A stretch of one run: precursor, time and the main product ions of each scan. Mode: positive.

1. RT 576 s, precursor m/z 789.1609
| m/z | rel. int. |
|---|---|
| 184.0737 | 410 |
| 311.2645 | 71 |
| 517.4286 | 354 |
| 518.4290 | 148 |
| 519.4432 | 361 |
| 521.4653 | 101 |
| 545.4594 | 184 |
| 546.4625 | 79 |
| 547.4726 | 999 |
| 548.4767 | 364 |
| 549.4888 | 217 |
| 575.5087 | 149 |
| 603.5482 | 157 |
| 604.5370 | 164 |

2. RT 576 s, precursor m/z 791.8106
| m/z | rel. int. |
|---|---|
| 237.2220 | 77 |
| 311.2585 | 185 |
| 312.2628 | 139 |
| 491.4111 | 81 |
| 492.4148 | 135 |
| 493.4267 | 74 |
| 494.4300 | 146 |
| 519.4407 | 727 |
| 520.4448 | 919 |
| 547.4719 | 812 |
| 548.4756 | 999 |
| 574.4930 | 201 |
| 576.5085 | 102 |
| 774.6721 | 249 |

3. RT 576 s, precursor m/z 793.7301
| m/z | rel. int. |
|---|---|
| 311.2595 | 51 |
| 312.2624 | 85 |
| 313.2655 | 56 |
| 494.4266 | 48 |
| 519.4427 | 138 |
| 520.4465 | 539 |
| 521.4493 | 866 |
| 522.4520 | 697 |
| 547.4736 | 137 |
| 548.4774 | 583 |
| 549.4799 | 999 |
| 550.4827 | 896 |
| 576.4977 | 64 |
| 776.6772 | 123 |

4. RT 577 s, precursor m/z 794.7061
| m/z | rel. int. |
|---|---|
| 312.2640 | 19 |
| 313.2643 | 19 |
| 519.4403 | 15 |
| 520.4423 | 106 |
| 521.4485 | 201 |
| 522.4522 | 263 |
| 523.4540 | 170 |
| 547.4751 | 18 |
| 548.4731 | 89 |
| 549.4808 | 247 |
| 550.4831 | 336 |
| 551.4868 | 233 |
| 777.6756 | 31 |
| 794.7073 | 999 |

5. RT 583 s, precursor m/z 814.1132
| m/z | rel. int. |
|---|---|
| 184.0743 | 539 |
| 493.4252 | 549 |
| 543.4584 | 288 |
| 549.4907 | 652 |
| 553.4987 | 400 |
| 573.4890 | 999 |
| 575.5015 | 519 |
| 778.7314 | 388 |
| 778.7624 | 776 |
| 779.6331 | 345 |
| 783.6540 | 865 |
| 796.7278 | 436 |
| 796.7732 | 828 |
| 797.6711 | 741 |

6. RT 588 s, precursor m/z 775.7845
| m/z | rel. int. |
|---|---|
| 493.4268 | 116 |
| 519.4410 | 277 |
| 521.4556 | 999 |
| 547.4703 | 346 |
| 549.4863 | 387 |
| 575.5045 | 166 |
| 721.7578 | 54 |
| 739.7701 | 234 |
| 757.6722 | 83 |
| 757.7811 | 282 |
| 758.7763 | 22 |
| 775.7883 | 383 |

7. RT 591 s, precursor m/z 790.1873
| m/z | rel. int. |
|---|---|
| 184.0704 | 117 |
| 237.2164 | 66 |
| 311.2512 | 92 |
| 491.4224 | 95 |
| 493.4311 | 63 |
| 517.4181 | 63 |
| 517.4415 | 65 |
| 519.4351 | 999 |
| 547.4675 | 987 |
| 549.4663 | 109 |
| 549.4880 | 377 |
| 577.5134 | 57 |
| 605.5421 | 263 |
| 773.6703 | 217 |

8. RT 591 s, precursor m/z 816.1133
| m/z | rel. int. |
|---|---|
| 495.4388 | 87 |
| 517.4201 | 140 |
| 519.4404 | 202 |
| 543.4352 | 178 |
| 545.4531 | 470 |
| 547.4705 | 251 |
| 549.4786 | 177 |
| 573.4851 | 384 |
| 575.5057 | 999 |
| 577.5141 | 190 |
| 762.7551 | 147 |
| 780.7662 | 322 |
| 798.7682 | 122 |
| 799.6896 | 127 |

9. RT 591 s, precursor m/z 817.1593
| m/z | rel. int. |
|---|---|
| 517.4221 | 239 |
| 519.4372 | 324 |
| 543.4377 | 212 |
| 545.4565 | 414 |
| 546.4557 | 231 |
| 547.4698 | 963 |
| 549.4825 | 329 |
| 550.4932 | 135 |
| 573.4865 | 496 |
| 574.4869 | 170 |
| 575.5027 | 999 |
| 576.5038 | 406 |
| 577.5107 | 172 |
| 798.7618 | 160 |

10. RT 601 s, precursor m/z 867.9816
| m/z | rel. int. |
|---|---|
| 88.1121 | 766 |
| 89.1149 | 269 |
| 547.4750 | 999 |
| 549.4930 | 845 |
| 561.4866 | 439 |
| 563.8027 | 256 |
| 565.8008 | 252 |
| 575.5067 | 373 |
| 579.5297 | 445 |
| 580.5228 | 292 |
| 594.5226 | 268 |
| 596.4797 | 237 |
| 597.4754 | 293 |
| 850.7422 | 252 |

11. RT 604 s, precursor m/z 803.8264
| m/z | rel. int. |
|---|---|
| 237.2213 | 21 |
| 521.4578 | 59 |
| 547.4706 | 549 |
| 549.4869 | 999 |
| 575.5034 | 64 |
| 749.7894 | 59 |
| 767.7978 | 221 |
| 785.7015 | 39 |
| 785.8105 | 274 |
| 786.8260 | 22 |
| 803.8164 | 333 |

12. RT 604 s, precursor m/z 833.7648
| m/z | rel. int. |
|---|---|
| 533.4551 | 244 |
| 534.4584 | 428 |
| 547.4693 | 300 |
| 548.4749 | 536 |
| 560.4784 | 90 |
| 561.4846 | 515 |
| 562.4898 | 999 |
| 575.5030 | 324 |
| 576.5065 | 768 |
| 589.5181 | 115 |
| 590.5221 | 258 |
| 603.5351 | 188 |
| 604.5380 | 556 |
| 816.7113 | 107 |

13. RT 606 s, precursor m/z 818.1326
| m/z | rel. int. |
|---|---|
| 519.4312 | 81 |
| 519.4534 | 39 |
| 545.4815 | 21 |
| 546.4456 | 23 |
| 547.4702 | 999 |
| 575.5020 | 239 |
| 577.5287 | 89 |
| 801.7018 | 21 |
| 801.8004 | 22 |

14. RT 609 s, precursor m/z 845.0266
| m/z | rel. int. |
|---|---|
| 184.0723 | 22 |
| 523.4723 | 31 |
| 545.4576 | 119 |
| 547.4703 | 502 |
| 549.4879 | 73 |
| 571.4739 | 67 |
| 573.4885 | 999 |
| 574.4898 | 42 |
| 575.5003 | 120 |
| 577.5176 | 32 |
| 601.5204 | 120 |
| 603.5353 | 88 |
| 827.7147 | 143 |

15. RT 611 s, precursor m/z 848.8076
| m/z | rel. int. |
|---|---|
| 547.4725 | 294 |
| 548.4759 | 677 |
| 549.4795 | 710 |
| 550.4915 | 387 |
| 551.4954 | 395 |
| 573.4896 | 156 |
| 574.4921 | 498 |
| 575.4981 | 770 |
| 576.5062 | 944 |
| 577.5094 | 999 |
| 603.5341 | 119 |
| 604.5396 | 347 |
| 605.5422 | 458 |
| 831.7377 | 296 |

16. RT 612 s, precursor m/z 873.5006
| m/z | rel. int. |
|---|---|
| 263.2364 | 83 |
| 573.4861 | 999 |
| 574.4897 | 819 |
| 575.5007 | 938 |
| 576.5045 | 768 |
| 577.5182 | 81 |
| 578.5209 | 110 |
| 599.5037 | 257 |
| 600.5070 | 346 |
| 601.5173 | 972 |
| 602.5205 | 827 |
| 838.7376 | 106 |
| 855.7448 | 88 |
| 856.7472 | 705 |

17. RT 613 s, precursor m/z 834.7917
| m/z | rel. int. |
|---|---|
| 237.2207 | 38 |
| 535.4709 | 657 |
| 537.4878 | 136 |
| 547.4715 | 551 |
| 549.4869 | 637 |
| 561.4863 | 721 |
| 563.5018 | 999 |
| 575.5021 | 644 |
| 577.5184 | 157 |
| 589.5198 | 72 |
| 591.5342 | 150 |
| 603.5336 | 62 |
| 817.7290 | 127 |
| 832.0908 | 38 |

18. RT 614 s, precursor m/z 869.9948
| m/z | rel. int. |
|---|---|
| 287.2363 | 256 |
| 313.2744 | 220 |
| 547.4720 | 410 |
| 548.4733 | 540 |
| 549.4898 | 999 |
| 550.4828 | 400 |
| 551.4955 | 217 |
| 575.5197 | 285 |
| 597.4999 | 280 |
| 599.5100 | 355 |
| 601.5201 | 221 |
| 851.7643 | 189 |
| 852.7214 | 308 |
| 853.7411 | 401 |

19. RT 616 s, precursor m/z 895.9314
| m/z | rel. int. |
|---|---|
| 88.1124 | 999 |
| 89.1154 | 263 |
| 549.4844 | 68 |
| 550.4938 | 126 |
| 551.4899 | 57 |
| 551.5132 | 77 |
| 575.5062 | 128 |
| 576.5120 | 138 |
| 577.5297 | 75 |
| 597.4896 | 82 |
| 623.4992 | 90 |
| 623.5202 | 93 |
| 827.7074 | 104 |
| 878.7298 | 54 |

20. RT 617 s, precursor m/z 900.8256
| m/z | rel. int. |
|---|---|
| 576.5027 | 69 |
| 577.5126 | 83 |
| 578.5198 | 73 |
| 599.5024 | 177 |
| 600.5078 | 478 |
| 601.5151 | 999 |
| 602.5214 | 323 |
| 603.5308 | 710 |
| 604.5365 | 215 |
| 605.5401 | 240 |
| 627.5225 | 85 |
| 629.5397 | 74 |
| 865.7524 | 81 |
| 883.7711 | 643 |

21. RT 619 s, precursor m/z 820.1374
| m/z | rel. int. |
|---|---|
| 519.4585 | 34 |
| 521.4592 | 107 |
| 547.4720 | 679 |
| 547.7512 | 21 |
| 548.4788 | 280 |
| 549.4887 | 999 |
| 575.4949 | 34 |
| 575.5197 | 55 |
| 576.4930 | 38 |
| 576.5261 | 23 |
| 577.5263 | 165 |

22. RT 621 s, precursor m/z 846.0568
| m/z | rel. int. |
|---|---|
| 184.0726 | 26 |
| 265.2555 | 27 |
| 546.4562 | 34 |
| 547.4722 | 544 |
| 548.4688 | 128 |
| 549.4927 | 114 |
| 573.4865 | 287 |
| 574.4932 | 292 |
| 575.5048 | 999 |
| 602.5253 | 35 |
| 603.5378 | 51 |
| 828.7202 | 30 |
| 829.6804 | 34 |
| 829.7178 | 34 |

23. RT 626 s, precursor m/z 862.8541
| m/z | rel. int. |
|---|---|
| 265.2523 | 37 |
| 547.4725 | 102 |
| 549.4890 | 109 |
| 561.4879 | 82 |
| 563.5025 | 999 |
| 565.5196 | 146 |
| 575.5027 | 851 |
| 577.5189 | 472 |
| 589.5192 | 590 |
| 591.5337 | 864 |
| 603.5350 | 380 |
| 845.7618 | 126 |
| 860.0352 | 42 |

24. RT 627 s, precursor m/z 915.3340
| m/z | rel. int. |
|---|---|
| 59.0619 | 9 |
| 609.8655 | 45 |
| 610.8732 | 389 |
| 611.8802 | 417 |
| 612.8861 | 262 |
| 613.8892 | 105 |
| 614.8954 | 14 |
| 915.3348 | 999 |

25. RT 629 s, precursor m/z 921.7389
| m/z | rel. int. |
|---|---|
| 88.1125 | 128 |
| 89.1161 | 15 |
| 547.4730 | 19 |
| 548.4766 | 27 |
| 549.4838 | 11 |
| 550.4913 | 16 |
| 575.5070 | 29 |
| 576.5069 | 57 |
| 577.5217 | 14 |
| 614.8986 | 22 |
| 615.8993 | 33 |
| 616.8997 | 30 |
| 650.5850 | 11 |
| 921.7365 | 999 |

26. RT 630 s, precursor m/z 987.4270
| m/z | rel. int. |
|---|---|
| 88.1132 | 113 |
| 102.1289 | 30 |
| 116.1470 | 19 |
| 829.6849 | 17 |
| 829.7188 | 50 |
| 856.7380 | 18 |
| 856.7875 | 18 |
| 857.7446 | 41 |
| 857.8145 | 20 |
| 905.7559 | 251 |
| 905.8021 | 50 |
| 969.8461 | 37 |
| 969.9012 | 21 |
| 987.4321 | 999 |

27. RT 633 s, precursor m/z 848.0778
| m/z | rel. int. |
|---|---|
| 237.2200 | 26 |
| 547.4737 | 260 |
| 548.4752 | 433 |
| 549.4870 | 357 |
| 550.4872 | 91 |
| 573.4969 | 33 |
| 574.4943 | 120 |
| 575.5032 | 854 |
| 576.5092 | 999 |
| 577.5204 | 401 |
| 603.5401 | 24 |
| 604.5276 | 25 |
| 830.7363 | 70 |
| 831.7438 | 30 |

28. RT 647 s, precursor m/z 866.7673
| m/z | rel. int. |
|---|---|
| 547.4605 | 45 |
| 551.4892 | 32 |
| 551.5081 | 82 |
| 565.5197 | 149 |
| 567.4777 | 27 |
| 567.5352 | 45 |
| 577.5222 | 32 |
| 578.5224 | 68 |
| 579.5328 | 999 |
| 589.5651 | 27 |
| 592.5380 | 71 |
| 593.5505 | 431 |
| 595.5463 | 25 |
| 637.6055 | 34 |

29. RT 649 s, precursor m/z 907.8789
| m/z | rel. int. |
|---|---|
| 549.4780 | 84 |
| 576.5079 | 244 |
| 577.5109 | 390 |
| 578.5133 | 291 |
| 604.5386 | 344 |
| 605.5430 | 706 |
| 606.5497 | 932 |
| 607.5566 | 999 |
| 608.5601 | 866 |
| 633.5750 | 126 |
| 634.5845 | 278 |
| 635.5890 | 444 |
| 636.5927 | 403 |
| 890.8188 | 119 |

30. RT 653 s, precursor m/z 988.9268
| m/z | rel. int. |
|---|---|
| 88.1126 | 28 |
| 102.1277 | 120 |
| 953.9060 | 5 |
| 985.7339 | 8 |
| 988.9218 | 999 |

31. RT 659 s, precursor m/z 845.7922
| m/z | rel. int. |
|---|---|
| 546.4752 | 33 |
| 547.4677 | 91 |
| 547.4916 | 31 |
| 548.4794 | 201 |
| 563.5383 | 233 |
| 565.5540 | 999 |
| 573.4868 | 229 |
| 574.4919 | 548 |
| 575.5072 | 226 |
| 589.5560 | 365 |
| 591.5721 | 314 |
| 602.5081 | 34 |
| 758.5809 | 47 |
| 828.7199 | 95 |

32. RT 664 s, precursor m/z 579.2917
| m/z | rel. int. |
|---|---|
| 301.1408 | 999 |
| 579.2935 | 191 |

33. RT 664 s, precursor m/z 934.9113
| m/z | rel. int. |
|---|---|
| 548.4755 | 187 |
| 575.5038 | 188 |
| 576.5074 | 503 |
| 577.5107 | 466 |
| 604.5387 | 410 |
| 605.5430 | 445 |
| 633.5798 | 371 |
| 634.5851 | 855 |
| 635.5894 | 999 |
| 636.6005 | 172 |
| 637.6039 | 192 |
| 661.6088 | 357 |
| 662.6172 | 582 |
| 663.6201 | 767 |

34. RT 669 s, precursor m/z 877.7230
| m/z | rel. int. |
|---|---|
| 548.4769 | 24 |
| 575.5024 | 112 |
| 576.5078 | 217 |
| 577.5185 | 544 |
| 578.5222 | 999 |
| 579.5292 | 24 |
| 603.5328 | 248 |
| 604.5367 | 590 |
| 605.5493 | 114 |
| 606.5489 | 266 |
| 860.7778 | 54 |

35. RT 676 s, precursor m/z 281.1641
| m/z | rel. int. |
|---|---|
| 121.0295 | 22 |
| 122.0311 | 45 |
| 123.0326 | 43 |
| 149.0233 | 510 |
| 150.0262 | 857 |
| 151.0280 | 999 |
| 205.0854 | 28 |
| 206.0866 | 78 |
| 207.0910 | 204 |
| 281.1657 | 278 |

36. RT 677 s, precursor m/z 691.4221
| m/z | rel. int. |
|---|---|
| 301.1389 | 319 |
| 413.2657 | 999 |
| 550.4909 | 85 |
| 576.5150 | 32 |
| 691.4160 | 251 |

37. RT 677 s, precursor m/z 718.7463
| m/z | rel. int. |
|---|---|
| 184.0718 | 23 |
| 245.2249 | 53 |
| 263.2365 | 105 |
| 281.2478 | 68 |
| 577.5157 | 999 |
| 603.5355 | 61 |
| 701.7089 | 37 |
| 718.7435 | 355 |

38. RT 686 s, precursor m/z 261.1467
| m/z | rel. int. |
|---|---|
| 98.9735 | 999 |
| 99.9770 | 217 |
| 140.0014 | 257 |
| 140.9783 | 258 |
| 178.0956 | 290 |
| 226.1994 | 109 |
| 242.9762 | 339 |
| 261.1490 | 527 |

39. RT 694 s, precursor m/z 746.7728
| m/z | rel. int. |
|---|---|
| 97.1013 | 30 |
| 175.1473 | 37 |
| 179.1431 | 35 |
| 184.0729 | 30 |
| 211.1685 | 31 |
| 245.2245 | 48 |
| 263.2363 | 164 |
| 281.2480 | 158 |
| 291.2694 | 71 |
| 309.2869 | 54 |
| 449.5062 | 49 |
| 605.5500 | 999 |
| 729.7498 | 113 |
| 746.7787 | 763 |

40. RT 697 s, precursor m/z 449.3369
| m/z | rel. int. |
|---|---|
| 59.0618 | 450 |
| 449.3394 | 999 |

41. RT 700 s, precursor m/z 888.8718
| m/z | rel. int. |
|---|---|
| 59.0622 | 18 |
| 88.1132 | 16 |
| 587.5972 | 17 |
| 589.4776 | 21 |
| 589.5358 | 30 |
| 589.5927 | 295 |
| 591.6065 | 235 |
| 601.5137 | 27 |
| 603.5507 | 20 |
| 615.6041 | 98 |
| 617.6215 | 401 |
| 643.6334 | 19 |
| 871.8688 | 36 |
| 888.8781 | 999 |

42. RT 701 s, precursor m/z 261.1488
| m/z | rel. int. |
|---|---|
| 98.9761 | 829 |
| 99.9796 | 320 |
| 120.9865 | 141 |
| 140.0014 | 76 |
| 140.9985 | 228 |
| 149.0217 | 78 |
| 152.1026 | 79 |
| 160.0356 | 405 |
| 200.0117 | 91 |
| 226.1444 | 434 |
| 242.9705 | 999 |

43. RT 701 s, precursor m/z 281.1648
| m/z | rel. int. |
|---|---|
| 121.0288 | 36 |
| 122.0331 | 28 |
| 123.0358 | 35 |
| 149.0224 | 532 |
| 150.0258 | 921 |
| 151.0273 | 999 |
| 205.0841 | 41 |
| 206.0880 | 99 |
| 207.0917 | 243 |
| 281.1644 | 295 |

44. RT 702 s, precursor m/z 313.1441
| m/z | rel. int. |
|---|---|
| 65.0424 | 36 |
| 91.0546 | 833 |
| 149.0231 | 999 |
| 187.0284 | 27 |
| 205.0857 | 270 |
| 212.1048 | 52 |
| 239.0674 | 61 |
| 269.0279 | 32 |
| 313.1465 | 630 |

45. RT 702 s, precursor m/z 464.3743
| m/z | rel. int. |
|---|---|
| 74.0975 | 540 |
| 88.1128 | 50 |
| 149.0273 | 13 |
| 223.0644 | 26 |
| 341.0167 | 32 |
| 343.0250 | 26 |
| 429.3645 | 22 |
| 447.1240 | 100 |
| 447.4128 | 22 |
| 464.3765 | 999 |

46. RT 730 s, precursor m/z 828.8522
| m/z | rel. int. |
|---|---|
| 151.1482 | 11 |
| 277.2507 | 15 |
| 295.2623 | 16 |
| 355.3354 | 15 |
| 373.3466 | 78 |
| 391.3567 | 234 |
| 421.4727 | 11 |
| 571.4745 | 11 |
| 572.4728 | 24 |
| 811.8310 | 81 |
| 828.8566 | 999 |

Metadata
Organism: Aedes albopictus
Study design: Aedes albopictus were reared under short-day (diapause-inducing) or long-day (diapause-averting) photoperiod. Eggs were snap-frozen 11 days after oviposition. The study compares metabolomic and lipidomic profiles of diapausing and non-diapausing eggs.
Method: QTOF positive mode
Treatment: long day photoperiod (16h light:8h dark), non-diapause
Time: 11 days post-oviposition
Material: eggs
Study: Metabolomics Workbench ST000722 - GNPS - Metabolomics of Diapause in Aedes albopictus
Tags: Metabolomics Workbench, ST000722, MS analysis
MassIVE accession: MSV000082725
